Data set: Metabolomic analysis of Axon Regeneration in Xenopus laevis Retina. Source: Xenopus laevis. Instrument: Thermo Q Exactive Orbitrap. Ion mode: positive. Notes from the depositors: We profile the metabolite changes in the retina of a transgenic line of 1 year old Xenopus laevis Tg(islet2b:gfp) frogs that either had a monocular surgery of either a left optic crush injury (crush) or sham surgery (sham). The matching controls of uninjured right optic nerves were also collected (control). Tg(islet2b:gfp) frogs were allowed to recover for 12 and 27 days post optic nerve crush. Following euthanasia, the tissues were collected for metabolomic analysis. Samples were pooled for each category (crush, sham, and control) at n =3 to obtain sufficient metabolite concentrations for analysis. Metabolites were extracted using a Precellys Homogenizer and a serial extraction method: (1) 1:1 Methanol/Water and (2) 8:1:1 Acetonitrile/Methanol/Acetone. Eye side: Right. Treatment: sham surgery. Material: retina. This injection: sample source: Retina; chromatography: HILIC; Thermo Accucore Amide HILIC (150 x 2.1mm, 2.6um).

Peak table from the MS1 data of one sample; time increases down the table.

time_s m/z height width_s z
61 129.138 5.3e5 5 -
61 336.273 5.3e5 5 -
61 254.284 5.3e5 5 -
61 752.514 5.2e5 4 1
61 405.260 5.1e5 5 -
61 172.169 5.1e5 5 -
61 462.297 5.1e5 5 1
61 703.378 5.1e5 4 -
61 405.052 5.0e5 5 -
61 71.082 5.0e5 4 -
61 183.162 4.9e5 5 -
61 186.185 4.9e5 6 -
61 120.081 4.9e5 7 -
61 268.211 4.9e5 4 -
61 786.475 4.8e5 4 1
61 228.232 4.8e5 6 -
61 239.148 4.7e5 4 -
61 272.294 4.7e5 5 -
61 400.305 4.5e5 4 -
61 155.154 4.5e5 5 -
61 122.096 4.4e5 5 -
61 425.286 4.3e5 5 -
61 116.143 4.3e5 6 -
61 541.260 4.2e5 5 -
61 439.221 4.1e5 5 -
61 173.078 4.1e5 6 -
61 258.278 4.1e5 4 -
61 389.250 4.1e5 4 -
61 564.357 4.0e5 5 1
61 202.180 4.0e5 5 -
61 350.166 4.0e5 5 -
61 289.140 3.9e5 8 -
61 222.169 3.9e5 5 -
61 669.416 3.8e5 4 -
61 560.414 3.8e5 5 -
61 165.138 3.7e5 7 -
61 807.404 3.7e5 5 -
61 250.201 3.7e5 5 -
61 144.138 3.6e5 6 -
61 200.200 3.6e5 7 -
61 195.149 3.6e5 4 -
61 193.181 3.6e5 8 -
61 115.123 3.5e5 6 -
61 141.102 3.5e5 8 -
61 277.077 3.5e5 5 -
61 479.094 3.4e5 6 -
61 148.096 3.3e5 5 -
61 326.253 3.3e5 5 -
61 240.966 3.2e5 8 -
61 183.149 3.1e5 6 -
61 391.192 3.1e5 5 -
61 172.133 3.0e5 7 -
61 321.220 3.0e5 7 -
61 773.443 3.0e5 6 -
61 205.191 3.0e5 5 -
61 214.216 2.9e5 7 -
61 124.076 2.8e5 4 -
61 134.096 2.8e5 7 -
61 316.320 2.8e5 8 -
61 370.367 2.8e5 4 -
61 172.979 2.7e5 10 -
61 525.287 2.7e5 5 -
61 106.086 2.7e5 5 -
61 550.627 2.7e5 5 -
61 280.190 2.6e5 6 -
61 342.101 2.5e5 6 -
61 354.284 2.5e5 4 -
61 242.247 2.5e5 5 -
61 140.068 2.5e5 4 -
61 276.268 2.5e5 5 -
61 511.084 2.4e5 6 -
61 713.442 2.4e5 7 -
61 356.315 2.4e5 9 -
61 210.133 2.3e5 5 -
61 303.140 2.3e5 6 -
61 240.268 2.2e5 8 -
61 114.066 2.2e5 4 -
61 310.273 2.2e5 5 -
61 608.383 2.2e5 6 -
61 796.539 2.2e5 5 -
61 340.393 2.2e5 4 -
61 594.375 2.2e5 6 -
61 169.170 2.1e5 5 -
61 436.262 2.1e5 7 -
61 169.133 2.1e5 7 -
61 830.499 2.1e5 7 -
61 174.185 2.1e5 4 -
61 460.310 2.1e5 9 -
61 386.237 2.0e5 6 -
61 455.195 2.0e5 5 -
61 97.040 2.0e5 9 -
61 474.290 1.9e5 5 -
61 110.071 1.9e5 5 -
61 512.414 1.9e5 4 -
61 604.440 1.9e5 9 -
61 91.054 1.9e5 6 -
61 156.042 1.9e5 6 -
61 128.143 1.9e5 6 -
61 200.237 1.8e5 6 -
61 526.430 1.8e5 5 -
